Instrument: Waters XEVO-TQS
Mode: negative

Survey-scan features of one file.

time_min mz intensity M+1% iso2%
2.96 165.073 3.2e6 - -
2.96 441.988 2.2e6 - -
2.96 394.420 2.1e6 - -
2.96 375.991 1.9e6 108 -
2.96 260.090 1.8e6 - -
2.96 442.255 1.8e6 - -
2.96 415.310 1.7e6 - -
2.99 422.163 1.8e7 62 -
2.99 422.096 1.5e7 104 -
2.99 422.030 1.3e7 109 -
2.99 421.830 9.4e6 - -
2.99 255.566 5.0e6 - -
2.99 257.961 4.7e6 - -
2.99 165.007 4.4e6 - -
2.99 257.695 4.2e6 - -
2.99 258.094 3.7e6 - -
2.99 584.155 2.3e6 122 -
2.99 394.221 2.3e6 60 -
2.99 138.124 2.2e6 - -
2.99 259.625 2.0e6 - -
2.99 384.241 2.0e6 - -
2.99 164.275 1.9e6 - -
2.99 586.417 1.9e6 - -
2.99 376.390 1.7e6 - -
2.99 586.617 1.6e6 - -
2.99 394.487 1.6e6 - -
2.99 375.126 1.5e6 - -
2.99 406.728 1.4e6 - -
3.03 162.611 1.0e7 - -
3.03 162.878 9.3e6 - -
3.03 257.629 5.0e6 - -
3.03 255.632 4.8e6 - -
3.03 162.279 4.7e6 - -
3.03 257.895 4.5e6 47 -
3.03 256.098 4.2e6 - -
3.03 161.214 4.1e6 - -
3.03 165.140 3.3e6 - -
3.03 604.113 2.5e6 103 -
3.03 584.554 2.4e6 - -
3.03 375.725 2.3e6 - -
3.03 604.312 2.3e6 76 -
3.03 528.008 2.1e6 - -
3.03 259.358 2.0e6 - -
3.03 604.246 2.0e6 - -
3.03 604.046 1.8e6 - -
3.03 137.858 1.7e6 - -
3.03 221.632 1.6e6 - -
3.03 530.403 1.6e6 - -
3.03 530.203 1.4e6 - -
3.06 162.545 9.9e6 - -
3.06 162.478 8.7e6 - -
3.06 162.944 8.4e6 21 -
3.06 219.769 2.6e6 - -
3.06 259.957 2.5e6 - -
3.06 548.298 2.5e6 101 -
3.06 374.128 2.4e6 92 -
3.06 548.165 2.3e6 159 -
3.06 259.891 2.2e6 - -
3.06 161.281 2.2e6 - -
3.06 584.288 2.0e6 85 -
3.06 576.106 1.6e6 - -
3.06 530.469 1.5e6 - -
3.06 259.292 1.4e6 - -
3.06 576.239 1.4e6 111 -
3.09 162.678 1.2e7 - -
3.09 162.744 9.7e6 - -
3.09 162.412 9.1e6 - -
3.09 257.562 4.6e6 - -
3.09 548.365 2.8e6 42 -
3.09 548.431 2.7e6 - -
3.09 548.564 2.0e6 - -
3.13 162.811 1.0e7 - -
3.13 163.011 9.1e6 - -
3.13 163.144 6.1e6 - -
3.13 255.699 4.1e6 - -
3.13 164.341 3.4e6 - -
3.13 257.296 3.2e6 - -
3.13 257.362 3.1e6 - -
3.16 430.146 1.3e7 46 -
3.16 430.412 1.1e7 - -
3.16 195.482 8.8e6 - -
3.16 429.814 8.7e6 - -
3.16 197.412 8.1e6 - -
3.16 429.880 7.8e6 - -
3.16 433.140 3.5e6 - -
3.16 196.281 2.3e6 - -
3.16 432.808 1.5e6 - -
3.19 449.905 2.1e7 97 -
3.19 450.171 2.0e7 105 -
3.19 450.038 1.9e7 98 -
3.19 449.972 1.8e7 114 -
3.19 450.105 1.7e7 107 -
3.19 412.050 1.3e7 103 -
3.19 449.839 1.3e7 - -
3.19 430.346 1.2e7 - -
3.19 440.059 1.1e7 78 -
3.19 430.213 1.0e7 64 -
3.19 197.678 9.5e6 - -
3.19 440.591 9.5e6 - -
3.19 404.466 9.3e6 - -
3.19 429.947 9.2e6 124 -
3.19 440.126 9.2e6 98 -
3.19 431.876 8.8e6 - -
3.19 430.080 7.9e6 - -
3.19 430.013 7.7e6 - -
3.19 439.926 7.6e6 91 -
3.19 439.993 7.6e6 127 -
3.19 439.860 7.2e6 117 -
3.19 431.943 6.7e6 124 -
3.19 432.142 6.5e6 - -
3.19 432.076 6.3e6 - -
3.19 432.009 6.1e6 - -
3.19 432.541 6.0e6 - -
3.19 413.913 4.9e6 - -
3.19 439.793 4.7e6 - -
3.19 442.122 4.4e6 - -
3.19 441.922 4.0e6 - -
3.19 442.188 3.7e6 86 -
3.19 429.747 3.5e6 - -
3.19 441.190 3.1e6 81 -
3.19 441.456 2.7e6 84 -
3.19 440.924 2.6e6 131 -
3.19 431.211 2.5e6 - -
3.19 406.329 2.4e6 - -
3.19 442.388 2.2e6 80 -
3.19 134.264 1.9e6 - -
3.19 201.937 1.8e6 - -
3.19 441.390 1.8e6 75 -
3.19 452.500 1.8e6 - -
3.19 133.266 1.7e6 - -
3.19 548.099 1.6e6 - -
3.23 422.163 3.3e7 84 -
3.23 422.030 3.3e7 113 -
3.23 422.096 3.1e7 101 -
3.23 421.963 3.0e7 113 -
3.23 421.897 2.8e7 123 -
3.23 421.830 2.6e7 - -
3.23 412.184 1.6e7 60 -
3.23 411.984 1.5e7 110 -
3.23 411.917 1.5e7 105 -
3.23 401.871 1.4e7 73 -
3.23 421.764 1.4e7 - -
3.23 401.938 1.3e7 98 -
3.23 402.071 1.3e7 88 -
3.23 412.117 1.3e7 112 -
3.23 411.851 1.3e7 - -
3.23 402.005 1.2e7 107 -
3.23 403.934 1.1e7 86 -
3.23 401.805 1.1e7 - -
3.23 404.067 9.3e6 114 -
3.23 411.784 9.2e6 - -
3.23 404.000 8.5e6 - -
3.23 402.470 8.3e6 - -
3.23 403.867 7.2e6 109 -
3.23 401.738 7.1e6 - -
3.23 451.435 6.7e6 - -
3.23 414.246 6.3e6 48 -
3.23 414.179 6.1e6 53 -
3.23 414.113 6.0e6 72 -
3.23 421.697 5.6e6 - -
3.23 449.772 5.5e6 - -
3.23 413.980 5.5e6 114 -
3.23 414.379 5.4e6 - -
3.23 403.136 5.3e6 - -
3.23 413.181 5.2e6 - -
3.23 413.048 4.6e6 - -
3.23 403.734 4.2e6 - -
3.23 413.847 4.1e6 - -
3.23 414.046 4.0e6 - -
3.23 411.718 3.4e6 - -
3.23 442.654 3.4e6 - -
3.23 413.714 3.2e6 - -
3.23 405.863 2.9e6 - -
3.23 200.207 2.2e6 - -
3.23 415.377 2.1e6 - -
3.23 405.464 1.9e6 - -
3.23 413.647 1.8e6 - -
3.23 434.338 1.7e6 - -
3.23 405.930 1.5e6 - -
3.26 132.534 6.4e6 - -
3.26 393.954 5.3e6 52 -
3.26 199.475 4.4e6 - -
3.26 394.021 4.1e6 - -
3.26 199.275 3.8e6 - -
3.26 393.821 3.7e6 101 -
3.26 394.087 3.5e6 - -
3.26 383.975 3.5e6 - -
3.26 393.888 3.2e6 112 -
3.26 137.192 2.4e6 - -
3.26 433.273 2.0e6 - -
3.26 395.152 1.5e6 - -
3.29 197.479 9.6e6 - -
3.29 134.863 8.9e6 - -
3.29 196.015 8.5e6 - -
3.29 134.930 8.3e6 - -
3.29 195.682 8.0e6 - -
3.29 195.416 7.3e6 - -
3.29 133.067 7.1e6 - -
3.29 133.000 6.9e6 - -
3.29 132.667 6.8e6 - -
3.29 132.468 6.7e6 - -
3.29 132.601 6.1e6 - -
3.29 133.133 5.9e6 - -
3.29 135.129 5.6e6 - -
3.29 136.726 5.4e6 - -
3.29 200.007 5.2e6 - -
3.29 199.807 4.9e6 - -
3.29 199.741 4.9e6 - -
3.29 195.283 4.8e6 - -
3.29 136.926 4.5e6 - -
3.29 132.401 4.2e6 - -
3.29 136.394 3.4e6 - -
3.29 196.214 3.0e6 - -
3.29 415.111 2.2e6 - -
3.29 403.335 2.1e6 - -
3.29 424.292 1.7e6 - -
3.33 197.612 1.3e7 - -
3.33 132.734 1.0e7 - -
3.33 197.745 1.0e7 - -
3.33 198.011 8.6e6 - -
3.33 132.934 7.7e6 - -
3.33 134.597 7.4e6 - -
3.33 132.800 7.2e6 - -
3.33 134.797 7.2e6 - -
3.33 196.081 7.1e6 - -
3.33 134.531 5.7e6 - -
3.33 134.397 5.6e6 - -
3.33 199.608 5.2e6 - -
3.33 164.807 5.1e6 - -
3.33 200.140 3.1e6 - -
3.33 136.460 3.1e6 - -
3.33 137.126 2.5e6 - -
3.33 136.327 2.5e6 - -
3.33 439.727 1.7e6 - -
3.33 158.685 1.7e6 - -
3.33 433.074 1.5e6 - -
3.36 195.815 1.2e7 - -
3.36 197.878 1.0e7 38 -
3.36 195.749 9.7e6 - -
3.36 199.874 5.2e6 - -
3.39 160.748 1.1e7 - -
3.39 160.615 9.9e6 - -
3.39 195.549 8.5e6 - -
3.39 195.882 8.3e6 - -
3.39 197.345 7.3e6 - -
3.39 195.349 6.1e6 - -
3.39 164.674 4.4e6 - -
3.39 164.608 4.4e6 - -
3.39 199.342 3.3e6 - -
3.39 201.804 2.7e6 - -
3.39 548.232 1.4e6 - -
3.43 197.811 1.2e7 - -
3.43 197.944 1.1e7 - -
3.43 200.074 5.1e6 - -
3.43 164.741 4.2e6 - -
3.43 164.874 3.9e6 - -
3.43 136.793 2.9e6 - -
3.46 134.730 9.5e6 - -
3.46 134.664 9.3e6 - -
3.46 132.867 8.5e6 - -
3.46 198.077 8.3e6 - -
3.46 134.996 8.2e6 - -
3.46 195.948 7.4e6 - -
3.46 134.464 7.3e6 - -
3.46 132.335 5.4e6 - -
3.46 134.331 5.1e6 - -
3.46 136.660 4.1e6 - -
3.46 137.059 3.8e6 - -
3.46 136.527 3.8e6 - -
3.46 136.860 3.0e6 - -
3.46 137.259 1.9e6 - -
3.49 195.615 8.2e6 - -
3.49 135.063 5.8e6 - -
3.49 197.279 5.6e6 - -
3.49 136.726 5.5e6 - -
3.49 135.196 4.9e6 - -
3.49 133.200 4.4e6 - -
3.49 136.593 2.6e6 - -
3.53 199.541 4.9e6 - -
3.53 197.212 2.9e6 - -
3.53 163.277 1.9e6 - -
3.56 198.144 5.7e6 - -
3.56 199.674 5.5e6 - -
3.56 199.940 5.3e6 - -
3.56 164.408 3.1e6 - -
3.56 136.993 2.6e6 - -
3.56 201.604 2.1e6 - -
3.59 197.545 9.4e6 - -
3.59 256.165 1.5e6 - -
3.66 160.815 9.6e6 - -
3.66 164.341 3.4e6 - -
3.66 257.362 2.5e6 - -
3.66 201.870 2.0e6 - -
3.66 138.057 1.6e6 - -
3.70 160.282 5.5e6 - -
3.70 165.206 2.8e6 - -
3.73 162.345 7.8e6 - -
3.73 423.294 2.6e6 - -
3.73 201.471 1.9e6 - -
3.73 201.537 1.8e6 - -
3.73 201.404 1.7e6 - -
3.76 160.948 1.1e7 - -
3.76 160.482 1.0e7 - -
3.76 160.682 1.0e7 - -
3.76 196.148 5.6e6 - -
3.76 164.940 3.9e6 - -
3.76 259.691 2.7e6 - -
3.76 259.425 1.9e6 - -
3.76 158.752 1.8e6 - -
3.76 157.820 1.5e6 - -
3.76 259.358 1.4e6 - -
3.80 160.881 1.0e7 - -
3.80 160.549 9.5e6 - -
3.80 160.349 8.3e6 - -
3.80 199.408 4.5e6 - -
3.80 163.210 4.3e6 - -
3.80 257.429 3.0e6 - -
3.80 258.028 2.9e6 - -
3.80 259.758 2.3e6 - -
3.83 161.081 9.6e6 - -
3.83 164.475 4.6e6 - -
3.83 255.699 2.1e6 - -
3.83 259.492 2.0e6 78 -
3.83 255.300 1.7e6 - -
3.83 257.296 1.5e6 - -
3.86 255.766 3.6e6 47 -
3.86 257.495 3.1e6 - -
3.86 255.965 2.5e6 - -
3.86 255.899 2.4e6 - -
3.86 256.032 1.9e6 - -
3.86 260.024 1.7e6 - -
3.86 258.161 1.5e6 - -
3.93 160.416 1.1e7 - -
3.93 161.014 9.3e6 - -
3.93 161.147 6.6e6 - -
3.93 164.541 4.6e6 - -
3.93 132.401 1.9e6 - -
4.36 800.421 1.4e6 - -
4.73 450.305 1.6e6 - -
5.10 450.038 1.5e6 - -
5.33 422.163 1.4e6 - -
5.37 450.171 1.6e6 - -
5.47 421.897 1.6e6 - -
5.60 422.363 1.8e6 - -
6.04 450.171 1.4e6 41 -
6.17 422.296 1.6e6 - -
6.30 421.963 1.5e6 - -
7.07 422.229 1.6e6 - -
7.27 450.637 1.6e6 - -
7.78 422.496 1.7e6 - -
9.21 450.105 1.4e6 - -
9.51 422.163 1.6e6 - -
12.92 422.296 2.0e6 - -
12.96 422.096 3.3e6 56 -
12.96 423.028 1.9e6 - -
12.96 422.695 1.5e6 - -
12.99 450.238 3.2e6 52 -
12.99 450.371 2.8e6 - -
12.99 449.839 2.5e6 60 -
12.99 422.030 2.2e6 - -
12.99 422.163 2.2e6 98 -
12.99 422.229 2.2e6 90 -
12.99 450.305 2.0e6 - -
13.03 450.105 2.7e6 97 -
13.03 449.905 1.8e6 - -
13.03 422.629 1.7e6 49 -
13.06 451.036 1.7e6 - -
13.09 548.165 1.5e6 - -
13.13 421.830 2.1e6 - -
13.16 421.963 3.2e6 - -
13.16 421.897 2.5e6 - -
13.16 449.972 2.1e6 - -
13.16 421.764 1.5e6 - -
13.19 604.312 2.1e6 - -
13.19 423.427 1.9e6 - -
13.29 162.744 4.1e6 - -
13.29 160.615 3.1e6 - -
13.33 160.282 2.7e6 - -
13.36 160.881 4.2e6 - -
13.36 160.682 4.1e6 - -
13.36 160.482 2.9e6 - -
13.36 160.349 2.8e6 - -
13.36 256.098 1.7e6 - -
13.36 164.408 1.7e6 - -
13.39 161.014 4.0e6 - -
13.39 162.878 3.6e6 - -
13.39 163.077 2.6e6 - -
13.39 164.741 1.7e6 - -
13.43 162.811 6.1e6 41 -
13.43 160.815 5.4e6 40 -
13.43 161.081 4.1e6 - -
13.43 162.944 3.7e6 18 -
13.43 162.478 3.3e6 - -
13.43 162.611 3.2e6 - -
13.43 162.545 3.2e6 - -
13.43 199.741 2.3e6 - -
13.46 160.948 4.4e6 - -
13.46 163.011 3.1e6 - -
13.46 162.678 3.1e6 - -
13.46 197.944 3.0e6 - -
